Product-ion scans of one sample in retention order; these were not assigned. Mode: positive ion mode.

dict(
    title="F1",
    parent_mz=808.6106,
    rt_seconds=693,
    ms2={808.6079: 100, 806.6769: 6, 806.5869: 32, 806.5054: 7, 805.5209: 6, 749.5229: 4, 605.2722: 6, 523.3787: 6, 522.3758: 9, 505.3644: 5, 487.3448: 5, 388.2301: 6, 384.1927: 4, 346.3069: 4, 260.1684: 4, 224.1167: 8, 184.0698: 6, 122.1092: 4}
)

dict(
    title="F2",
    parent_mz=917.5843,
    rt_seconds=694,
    ms2={917.5785: 100, 885.5507: 11, 640.2842: 14, 639.2798: 51, 608.2556: 22, 607.2551: 38, 606.2482: 18, 580.2624: 30, 579.2584: 36, 566.2464: 13, 565.2418: 28, 552.2730: 18, 522.2526: 7, 521.2558: 10, 504.2443: 9, 503.2433: 9, 480.2490: 10, 479.2388: 7}
)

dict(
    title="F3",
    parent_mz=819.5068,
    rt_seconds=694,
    ms2={819.5000: 100, 817.5599: 49, 816.9479: 6, 816.5281: 6, 816.0557: 6, 815.5356: 7, 651.3544: 6, 551.4969: 6, 544.2879: 8, 543.2883: 15, 540.2628: 13, 539.2639: 46, 538.2582: 19, 518.2779: 9, 517.3262: 7, 517.2759: 26, 243.0828: 9, 131.0839: 6}
)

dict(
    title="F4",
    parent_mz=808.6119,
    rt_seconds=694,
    ms2={808.6046: 100, 806.5974: 23, 806.5082: 5, 805.5668: 6, 623.4142: 7, 607.2750: 4, 606.2834: 4, 605.2786: 8, 531.2426: 5, 530.4059: 10, 522.3756: 12, 505.3796: 7, 504.3681: 7, 502.3487: 7, 486.3509: 4, 360.2409: 4, 197.1343: 4, 144.1047: 6}
)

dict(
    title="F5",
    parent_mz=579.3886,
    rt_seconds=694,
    ms2={579.3853: 100, 577.3712: 29, 576.4337: 5, 564.2806: 6, 558.5828: 5, 552.2596: 8, 545.8581: 5, 536.3120: 4, 507.2670: 5, 467.2595: 10, 348.2445: 5, 311.2928: 4, 296.2899: 5, 293.1522: 6, 256.1308: 5, 169.0996: 4, 159.1202: 5, 105.0675: 4}
)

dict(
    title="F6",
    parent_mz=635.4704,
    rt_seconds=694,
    ms2={635.4673: 54, 633.4702: 57, 633.4147: 21, 632.5148: 16, 632.4158: 20, 577.4573: 40, 563.2966: 44, 562.2914: 63, 561.2890: 100, 534.2568: 17, 461.2354: 21, 423.2826: 26, 381.2793: 16, 335.2072: 16, 333.2439: 16, 225.1602: 15, 163.1423: 18, 146.1158: 22}
)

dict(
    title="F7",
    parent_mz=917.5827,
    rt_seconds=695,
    ms2={917.5778: 100, 886.5494: 15, 885.5563: 10, 843.5319: 10, 641.2820: 11, 640.2897: 8, 639.2796: 31, 607.2529: 26, 606.2456: 17, 581.2656: 10, 580.2610: 23, 579.2608: 44, 566.2540: 10, 565.2423: 20, 552.2758: 14, 547.2333: 16, 521.2527: 13, 503.2441: 19}
)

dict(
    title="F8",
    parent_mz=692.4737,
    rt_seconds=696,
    ms2={692.4691: 100, 690.5139: 9, 690.4408: 12, 633.4388: 9, 632.4506: 16, 580.3472: 10, 576.3767: 9, 521.3309: 8, 520.3295: 12, 450.2749: 9, 390.2435: 15, 389.2352: 9, 388.2302: 10, 324.2280: 12, 284.1465: 14, 257.1371: 11, 238.1410: 9, 200.0905: 9}
)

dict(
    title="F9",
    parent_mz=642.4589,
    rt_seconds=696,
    ms2={642.4549: 20, 639.3988: 11, 626.4467: 12, 624.4456: 13, 475.2730: 10, 391.2433: 19, 390.2458: 56, 389.2318: 33, 388.2303: 100, 372.2360: 24, 370.2166: 16, 358.2102: 10, 356.2010: 19, 281.1337: 16, 263.1275: 17, 235.1332: 17, 224.1125: 12, 123.1155: 10}
)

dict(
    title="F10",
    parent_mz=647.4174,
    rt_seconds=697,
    ms2={647.4120: 100, 645.4835: 9, 644.4664: 12, 587.3920: 6, 579.2919: 6, 578.2880: 15, 475.2668: 9, 396.1860: 5, 392.2407: 7, 391.2506: 15, 390.2452: 28, 372.2379: 7, 281.1414: 9, 264.1357: 9, 263.1255: 14, 236.1348: 9, 235.1339: 23, 225.1609: 4}
)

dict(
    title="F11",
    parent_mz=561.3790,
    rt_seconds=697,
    ms2={561.3792: 100, 559.6062: 9, 559.4445: 24, 559.3939: 5, 559.1633: 5, 558.5983: 18, 558.5052: 8, 558.4408: 50, 557.6068: 5, 557.4429: 10, 449.2519: 8, 281.1440: 7, 237.1121: 19, 235.1370: 5, 209.1126: 5, 169.1886: 5, 123.1163: 7, 45.9334: 5}
)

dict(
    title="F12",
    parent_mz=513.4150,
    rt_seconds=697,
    ms2={513.4125: 100, 511.5011: 4, 511.3632: 23, 510.5039: 2, 413.2625: 2, 196.9197: 3, 170.1067: 3, 111.0261: 3}
)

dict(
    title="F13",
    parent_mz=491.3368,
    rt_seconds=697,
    ms2={491.3356: 100, 489.3796: 5, 488.4034: 6, 488.3640: 8, 407.2834: 6, 380.2134: 5, 325.1776: 4, 316.2626: 7, 221.2527: 7, 54.9519: 7}
)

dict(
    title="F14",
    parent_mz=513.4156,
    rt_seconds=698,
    ms2={513.4127: 100, 511.3600: 25, 511.2994: 2, 511.2267: 2, 497.3350: 2, 496.4368: 1, 413.2610: 3, 373.1794: 2, 270.1376: 2, 242.1042: 2, 162.1172: 2, 121.0682: 2}
)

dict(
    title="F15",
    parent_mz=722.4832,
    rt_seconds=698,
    ms2={722.4816: 100, 720.4698: 10, 719.5350: 8, 719.4730: 9, 718.5521: 6, 664.4956: 6, 659.4414: 6, 543.5157: 5, 542.5164: 7, 525.5060: 8, 524.4969: 5, 474.4149: 9, 358.2108: 6, 311.2986: 7, 303.2283: 6, 266.2845: 7, 202.0871: 6, 148.1136: 6}
)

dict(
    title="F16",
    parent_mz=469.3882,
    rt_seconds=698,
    ms2={469.3864: 100, 467.3170: 2, 451.2285: 2, 447.9156: 3, 386.2338: 3, 303.1833: 3, 213.0723: 4, 199.1501: 3, 195.0625: 5}
)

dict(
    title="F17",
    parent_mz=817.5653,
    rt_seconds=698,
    ms2={817.5608: 100, 816.0651: 13, 815.6216: 7, 815.5434: 15, 814.5778: 9, 814.5164: 9, 543.2824: 14, 541.2792: 16, 540.2692: 28, 539.2648: 55, 538.2555: 21, 518.2871: 9, 517.2744: 7, 495.2805: 8, 331.2154: 7, 241.8227: 8, 221.1224: 11, 87.0578: 8}
)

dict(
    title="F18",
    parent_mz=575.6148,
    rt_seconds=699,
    ms2={573.4042: 23, 557.6010: 11, 550.2905: 30, 549.2889: 100, 521.2487: 15, 504.2436: 25, 503.2455: 94, 490.2375: 14, 489.2282: 14, 477.2553: 11, 477.2192: 20, 476.2216: 32, 422.2455: 15, 421.2415: 28, 420.2298: 11, 217.1861: 11, 125.1308: 13, 95.0861: 18}
)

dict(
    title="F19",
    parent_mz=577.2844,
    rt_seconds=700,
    ms2={577.2811: 100, 575.4990: 5, 575.3968: 5, 551.2911: 4, 550.2902: 11, 549.3459: 6, 549.2852: 41, 521.2589: 11, 505.2527: 5, 504.2419: 27, 503.2434: 50, 477.2310: 5, 476.2199: 12, 475.2226: 4, 461.1937: 3, 421.2369: 11, 420.2307: 5, 406.2166: 4}
)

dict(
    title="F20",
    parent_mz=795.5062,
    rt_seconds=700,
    ms2={795.4995: 100, 792.5264: 9, 791.4838: 4, 633.4484: 4, 619.5109: 4, 544.2933: 5, 520.2982: 4, 519.2899: 11, 518.2823: 11, 517.2758: 24, 514.4053: 4, 495.2921: 4, 413.2106: 4, 335.2480: 5, 334.2441: 4, 333.2393: 4, 261.2101: 5, 244.9966: 4}
)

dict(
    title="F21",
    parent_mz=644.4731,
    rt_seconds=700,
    ms2={644.4644: 25, 642.4523: 39, 642.3958: 15, 630.6216: 17, 624.4379: 21, 391.2484: 35, 390.2463: 100, 389.2339: 13, 388.2319: 42, 374.2377: 10, 373.2358: 18, 372.2348: 47, 371.2261: 10, 370.2155: 23, 359.2250: 13, 340.2071: 10, 159.1144: 11, 99.0271: 14}
)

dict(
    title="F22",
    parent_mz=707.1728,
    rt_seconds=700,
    ms2={707.1696: 100, 705.4698: 18, 704.4761: 11, 447.3481: 10, 446.3466: 10, 446.1208: 10, 390.2432: 12, 372.0965: 10, 371.0972: 14, 358.2744: 12, 356.0706: 11, 298.0796: 11, 287.0063: 10, 280.2639: 9, 224.1054: 13, 223.0699: 10, 146.1202: 14, 131.0860: 11}
)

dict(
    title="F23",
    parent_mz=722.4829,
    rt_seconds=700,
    ms2={722.4814: 100, 720.5728: 16, 720.4714: 22, 719.4847: 15, 694.4716: 11, 680.4775: 14, 664.4966: 23, 663.4902: 20, 577.4099: 12, 543.5222: 22, 486.4222: 10, 379.2234: 11, 370.2159: 13, 301.2075: 10, 278.1619: 11, 240.2385: 10, 224.1150: 13, 223.1377: 12}
)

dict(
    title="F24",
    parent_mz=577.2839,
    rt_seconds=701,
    ms2={577.2797: 100, 565.2725: 6, 564.2721: 14, 551.2731: 6, 550.2944: 20, 549.2853: 50, 521.2490: 8, 505.2509: 8, 504.2444: 20, 503.2440: 42, 478.2282: 7, 477.2773: 6, 477.2208: 12, 476.2256: 13, 461.1992: 7, 421.2390: 14, 420.2326: 10, 407.2141: 6}
)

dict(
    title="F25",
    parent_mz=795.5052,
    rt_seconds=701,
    ms2={795.5001: 100, 793.5355: 5, 792.5735: 4, 621.3568: 6, 528.4999: 4, 520.2896: 6, 519.2938: 15, 518.1179: 4, 517.2745: 20, 515.4127: 5, 451.2932: 4, 418.1877: 4, 360.2411: 5, 335.2604: 6, 269.2262: 4, 224.1159: 4, 170.1088: 4, 161.1302: 4}
)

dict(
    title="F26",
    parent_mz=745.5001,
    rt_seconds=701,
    ms2={745.4927: 100, 743.6373: 17, 743.4949: 10, 742.6761: 10, 742.6233: 23, 741.6230: 13, 686.4883: 9, 685.4750: 22, 573.3489: 12, 551.3655: 16, 529.3490: 10, 513.3241: 10, 491.3424: 19, 466.0544: 9, 407.3164: 9, 381.3254: 9, 379.2209: 20, 134.0953: 11}
)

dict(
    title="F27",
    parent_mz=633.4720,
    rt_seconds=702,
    ms2={633.4699: 100, 631.4200: 8, 619.7504: 4, 578.4532: 7, 577.4539: 13, 561.2875: 6, 507.3413: 4, 447.3114: 4, 381.2836: 4, 376.2275: 4, 353.1966: 7, 269.1466: 4, 223.1455: 4, 191.1380: 4, 173.2017: 4, 146.1162: 8, 142.0565: 5, 127.1465: 4}
)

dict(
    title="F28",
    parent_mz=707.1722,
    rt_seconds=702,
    ms2={707.1721: 100, 705.4756: 11, 704.4862: 9, 703.5060: 6, 448.1160: 8, 446.1255: 11, 428.3403: 6, 390.2394: 9, 373.0976: 10, 372.1027: 10, 357.0676: 12, 356.0671: 8, 343.0130: 8, 300.0573: 9, 299.0665: 7, 285.0081: 7, 224.1152: 7, 223.0595: 11}
)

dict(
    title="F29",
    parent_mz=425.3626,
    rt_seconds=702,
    ms2={425.3610: 100, 423.2702: 1, 423.1794: 1, 411.3658: 3, 393.3528: 2, 201.1338: 2, 199.1526: 2, 186.1234: 2, 126.0553: 1, 109.1003: 2, 105.0716: 1}
)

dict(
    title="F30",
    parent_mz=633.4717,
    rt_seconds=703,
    ms2={633.4696: 100, 631.4278: 5, 630.4505: 5, 630.4092: 3, 622.4623: 3, 585.4454: 2, 577.4614: 13, 562.2850: 2, 561.2893: 3, 465.3316: 3, 461.2357: 2, 460.2353: 3, 380.3276: 3, 357.1964: 2, 269.1524: 4, 223.1409: 4, 169.0946: 2, 145.1013: 3}
)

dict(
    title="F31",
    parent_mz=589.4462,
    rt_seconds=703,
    ms2={589.4441: 100, 587.4128: 7, 587.3646: 3, 481.2693: 3, 479.2586: 14, 337.1642: 8, 313.2775: 5, 309.1403: 4, 285.1393: 5, 212.0816: 5, 199.0936: 3, 193.0555: 7, 190.0181: 6, 189.0953: 5, 127.0388: 4}
)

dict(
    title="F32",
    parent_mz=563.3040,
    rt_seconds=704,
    ms2={563.3018: 100, 561.2842: 15, 536.3066: 5, 536.2731: 7, 535.3005: 12, 535.2771: 10, 534.2598: 6, 533.2527: 3, 532.2491: 3, 504.2500: 4, 462.2387: 4, 461.2317: 5, 448.2188: 4, 447.2158: 13, 436.2572: 4, 435.2543: 12, 434.2416: 3, 433.1998: 3}
)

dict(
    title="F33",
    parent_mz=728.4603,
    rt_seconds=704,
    ms2={728.4547: 100, 726.6533: 58, 726.5172: 29, 725.6595: 29, 696.4265: 75, 556.5294: 77, 538.5256: 56, 474.4109: 28, 414.1682: 66, 382.1515: 30, 315.1263: 24, 314.1181: 61, 284.2963: 33, 250.1217: 35, 232.0709: 30, 230.0661: 28, 226.0901: 30, 179.0851: 24}
)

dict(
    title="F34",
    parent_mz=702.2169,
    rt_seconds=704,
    ms2={700.4401: 16, 447.1235: 18, 446.1228: 19, 445.1253: 55, 430.0854: 15, 429.0892: 29, 373.1001: 23, 371.1005: 100, 359.0294: 29, 357.0700: 15, 356.0710: 20, 355.0688: 32, 301.0560: 17, 299.0604: 43, 297.0789: 17, 285.0076: 25, 281.0515: 21, 223.0646: 42}
)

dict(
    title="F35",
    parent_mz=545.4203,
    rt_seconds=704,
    ms2={545.4163: 100, 543.4310: 10, 543.3741: 8, 542.4229: 4, 529.4118: 4, 517.2473: 5, 419.2774: 9, 293.1411: 5, 165.1618: 5, 163.1499: 4, 142.0593: 5}
)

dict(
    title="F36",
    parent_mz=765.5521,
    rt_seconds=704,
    ms2={765.5481: 100, 763.5920: 10, 763.4631: 29, 762.5764: 15, 762.5179: 18, 761.5807: 12, 633.2989: 10, 591.3188: 9, 514.4111: 8, 503.4142: 8, 502.4063: 11, 500.3905: 28, 477.3197: 10, 305.1014: 9, 283.1132: 9, 265.1079: 14, 236.1495: 12, 133.0923: 8}
)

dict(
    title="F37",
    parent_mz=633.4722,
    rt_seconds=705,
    ms2={633.4702: 100, 631.4240: 4, 607.2926: 2, 589.2817: 3, 564.2963: 3, 563.3030: 5, 562.2872: 7, 561.2864: 36, 535.2650: 3, 534.2651: 3, 533.2601: 5, 487.2542: 2, 473.2265: 3, 462.2405: 3, 461.2319: 8, 460.2238: 4, 171.0642: 4, 142.0590: 3}
)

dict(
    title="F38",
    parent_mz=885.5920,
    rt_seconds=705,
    ms2={885.5857: 100, 827.6024: 7, 610.2718: 16, 609.2734: 40, 608.2950: 20, 607.2890: 56, 606.2892: 27, 593.2637: 9, 592.2750: 8, 591.2639: 16, 563.2980: 14, 550.2557: 7, 549.2556: 17, 548.2680: 10, 547.2716: 16, 531.2371: 7, 503.2464: 8, 146.1186: 11}
)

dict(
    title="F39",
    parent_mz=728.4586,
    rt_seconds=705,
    ms2={728.4598: 100, 697.4409: 19, 696.4308: 48, 564.3032: 22, 563.2969: 36, 557.5352: 29, 556.5305: 80, 538.5176: 61, 520.5031: 15, 512.3160: 15, 414.1739: 25, 390.2465: 19, 358.2755: 29, 314.1220: 34, 284.2956: 26, 266.2836: 40, 259.2014: 15, 250.1181: 15}
)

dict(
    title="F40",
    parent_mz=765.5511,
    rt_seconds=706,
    ms2={765.5455: 100, 763.4626: 16, 761.5774: 12, 761.5124: 9, 530.4182: 12, 503.4176: 8, 500.3995: 9, 484.4058: 11, 388.1678: 7, 383.3238: 9, 364.1855: 10, 301.0852: 7, 283.1180: 11, 265.1085: 17, 263.0932: 8, 222.1292: 12, 175.0416: 7, 117.0724: 11}
)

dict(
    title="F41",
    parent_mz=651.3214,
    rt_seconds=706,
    ms2={651.3175: 100, 649.4407: 9, 647.4466: 6, 640.2166: 5, 580.2982: 9, 579.2961: 15, 578.2899: 33, 577.2806: 6, 561.2790: 8, 550.2554: 4, 549.2561: 6, 529.3657: 5, 478.2284: 7, 477.2313: 7, 464.2207: 4, 463.2041: 6, 450.2387: 5, 264.2693: 7}
)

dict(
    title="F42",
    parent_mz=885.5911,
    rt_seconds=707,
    ms2={885.5870: 100, 883.6630: 8, 611.2787: 7, 610.2722: 16, 609.2719: 48, 608.2919: 20, 607.2920: 75, 606.2830: 32, 591.2561: 13, 578.2400: 7, 564.2963: 8, 563.2991: 7, 550.2573: 7, 549.2461: 14, 548.2664: 12, 547.2697: 31, 531.2363: 9, 145.1037: 8}
)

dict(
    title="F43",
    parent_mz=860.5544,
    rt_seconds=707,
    ms2={860.5487: 100, 858.6722: 9, 858.5323: 68, 800.5322: 10, 799.5192: 9, 798.5059: 12, 688.4070: 9, 531.3114: 8, 486.2692: 10, 441.3012: 9, 374.2818: 8, 364.1746: 9, 360.1770: 20, 314.1753: 12, 303.1252: 8, 291.1165: 10, 257.1220: 8, 70.0532: 9}
)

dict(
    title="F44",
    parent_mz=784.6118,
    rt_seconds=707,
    ms2={784.6074: 100, 782.5898: 20, 782.1915: 7, 780.6593: 10, 635.3095: 14, 634.3163: 11, 633.3051: 9, 560.2706: 9, 518.4041: 8, 516.3971: 8, 506.2674: 12, 460.2264: 15, 390.2585: 10, 311.1187: 10, 252.1415: 11, 224.1047: 9, 184.0758: 9, 133.0648: 8}
)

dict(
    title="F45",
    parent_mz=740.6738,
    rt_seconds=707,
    ms2={740.6699: 100, 738.6201: 31, 738.4882: 25, 737.5948: 17, 502.4476: 71, 465.0514: 19, 463.0597: 24, 381.3165: 19, 380.3188: 22, 376.2289: 49, 344.2584: 35, 271.0833: 25, 253.0718: 26, 242.9735: 23, 235.0564: 18, 219.0923: 35, 209.0789: 28, 134.0983: 26}
)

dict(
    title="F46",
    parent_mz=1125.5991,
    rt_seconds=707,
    ms2={759.5691: 4, 591.3774: 3, 566.3123: 5, 565.3050: 15, 564.3048: 34, 563.3018: 100, 562.2921: 4, 426.2220: 4, 385.2054: 4, 294.1581: 4, 166.0686: 4}
)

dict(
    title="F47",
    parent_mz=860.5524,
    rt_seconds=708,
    ms2={860.5474: 100, 858.6258: 6, 858.5292: 31, 804.5154: 7, 802.5262: 7, 800.5227: 14, 468.3076: 6, 441.3006: 7, 430.2133: 6, 378.1864: 15, 372.1773: 7, 360.1798: 8, 351.1788: 6, 342.1677: 6, 332.1878: 15, 314.1766: 13, 285.1056: 9, 253.1982: 6}
)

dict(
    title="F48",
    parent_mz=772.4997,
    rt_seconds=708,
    ms2={772.4945: 100, 770.6793: 8, 770.4748: 7, 769.6371: 12, 717.5167: 7, 715.4911: 9, 714.4945: 7, 713.4786: 7, 712.4664: 7, 417.2443: 7, 390.2277: 8, 335.2047: 8, 334.1651: 15, 316.1467: 7, 301.1467: 7, 295.1159: 13, 260.1615: 7, 184.0748: 7}
)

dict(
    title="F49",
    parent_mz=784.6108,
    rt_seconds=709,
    ms2={784.6085: 100, 782.7316: 11, 782.5826: 13, 782.3257: 14, 780.5147: 15, 755.5460: 13, 750.5834: 13, 635.3145: 13, 634.3120: 41, 633.3040: 26, 559.2714: 12, 536.4064: 11, 534.2496: 12, 507.2733: 10, 506.2645: 20, 460.2197: 19, 420.1914: 11, 252.1413: 11}
)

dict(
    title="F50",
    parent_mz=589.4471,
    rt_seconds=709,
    ms2={589.4432: 100, 587.7772: 2, 533.3788: 2, 481.2803: 4, 479.2571: 4, 455.3344: 3, 441.3161: 2, 399.2769: 2, 369.1544: 2, 287.1510: 3, 213.0760: 7, 211.0582: 3, 199.0997: 2, 186.0907: 2, 177.0547: 3, 156.0751: 3, 149.0589: 2, 139.0740: 3}
)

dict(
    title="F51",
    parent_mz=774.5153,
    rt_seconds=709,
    ms2={774.5085: 100, 772.6111: 9, 772.4973: 55, 715.4878: 8, 714.4930: 18, 713.4598: 8, 605.3305: 10, 520.2966: 9, 383.2517: 10, 334.1650: 20, 306.1743: 14, 296.1316: 8, 295.1170: 21, 277.1085: 19, 249.1089: 8, 242.1566: 8, 231.0993: 8, 184.0721: 18}
)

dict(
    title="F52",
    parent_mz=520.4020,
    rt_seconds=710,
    ms2={520.3983: 100, 518.3851: 6, 465.2117: 5, 408.2780: 6, 397.2951: 5, 390.1872: 5, 296.1529: 5, 278.1370: 7, 272.1597: 4, 250.1444: 23, 191.1089: 4, 190.1208: 7, 163.1092: 5, 161.0654: 5, 150.1031: 9, 149.0976: 4, 91.0551: 6, 50.0717: 5}
)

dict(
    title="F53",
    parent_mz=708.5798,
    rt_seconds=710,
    ms2={708.5756: 100, 706.5606: 12, 706.4788: 5, 705.5596: 5, 701.2613: 5, 591.2630: 6, 559.2422: 6, 474.4182: 8, 446.3524: 9, 339.2221: 5, 328.2177: 6, 323.1428: 5, 294.1421: 6, 278.1023: 6, 195.0984: 5, 188.0927: 5, 154.0732: 5, 109.0627: 5}
)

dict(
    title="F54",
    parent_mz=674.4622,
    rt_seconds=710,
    ms2={674.4597: 100, 672.5426: 23, 672.4530: 14, 671.4860: 11, 591.2530: 11, 529.3772: 14, 421.2536: 18, 391.2812: 20, 335.2199: 13, 295.1329: 9, 294.1295: 10, 286.7956: 9, 276.1291: 10, 221.1369: 10, 221.0877: 10, 205.0836: 11, 133.0858: 9, 121.0651: 8}
)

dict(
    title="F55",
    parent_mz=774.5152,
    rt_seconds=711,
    ms2={774.5103: 100, 772.4945: 55, 717.4568: 5, 715.4849: 5, 714.4916: 20, 713.4728: 7, 712.4749: 7, 696.4974: 6, 662.3806: 6, 658.4281: 4, 602.3674: 8, 334.1637: 10, 306.1698: 4, 295.1179: 13, 277.1056: 9, 260.1632: 9, 259.0945: 5, 231.1030: 4}
)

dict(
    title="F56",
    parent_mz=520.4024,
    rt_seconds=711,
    ms2={520.4009: 100, 518.3748: 6, 517.3526: 5, 408.2762: 4, 362.2712: 7, 296.1503: 8, 279.1382: 4, 278.1396: 14, 271.1559: 7, 251.1465: 8, 250.1441: 30, 232.1311: 4, 219.1059: 4, 209.1233: 4, 190.1214: 8, 163.1123: 5, 150.0952: 4, 149.0941: 7}
)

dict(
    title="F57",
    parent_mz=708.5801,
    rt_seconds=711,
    ms2={708.5762: 100, 706.5606: 8, 706.4763: 5, 705.5068: 9, 591.2462: 6, 534.3317: 4, 498.3644: 5, 488.4295: 5, 480.3636: 4, 474.4073: 7, 474.3686: 4, 472.3600: 10, 469.3073: 5, 446.3370: 7, 433.2815: 4, 350.3189: 4, 198.1214: 4, 158.0710: 4}
)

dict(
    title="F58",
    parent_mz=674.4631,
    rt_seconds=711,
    ms2={674.4568: 100, 672.5361: 49, 672.4455: 13, 551.3600: 15, 529.3747: 17, 503.2468: 17, 477.3147: 31, 421.2541: 26, 391.2817: 14, 335.2197: 35, 326.1709: 13, 295.1376: 22, 294.1349: 42, 251.0947: 17, 249.1125: 18, 248.1324: 16, 220.1340: 15, 171.0668: 20}
)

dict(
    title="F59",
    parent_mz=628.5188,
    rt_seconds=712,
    ms2={628.5214: 100, 626.8463: 17, 626.4698: 21, 625.4210: 19, 612.4991: 37, 611.4849: 45, 507.3388: 16, 485.3455: 65, 388.2180: 24, 376.2291: 68, 292.2406: 22, 243.1855: 19, 214.1480: 19, 200.1097: 20, 163.1129: 19, 146.0442: 21, 142.0593: 18, 121.0636: 25}
)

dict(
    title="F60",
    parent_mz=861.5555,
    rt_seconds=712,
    ms2={861.5586: 17, 750.4274: 22, 749.4230: 61, 732.4152: 13, 731.4159: 16, 694.3678: 20, 693.3633: 41, 675.3532: 13, 638.3060: 17, 637.2987: 27, 528.3051: 21, 527.2999: 87, 472.2422: 19, 471.2368: 65, 416.1790: 35, 415.1755: 100, 219.1736: 11, 163.1131: 12}
)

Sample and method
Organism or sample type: Cyanobacteria
MS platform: maXis
Preparation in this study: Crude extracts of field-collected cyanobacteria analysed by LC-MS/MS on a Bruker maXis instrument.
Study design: A crude extract library of field-collected marine cyanobacteria from Panama and the Red Sea, profiled by LC-MS/MS for natural product discovery. Each run is a different field collection, with no designed comparison between groups.
Method: maXis LC-MS/MS
Material: field-collected marine cyanobacteria crude extract
Data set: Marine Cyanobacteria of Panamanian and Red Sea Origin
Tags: cyanobacteria
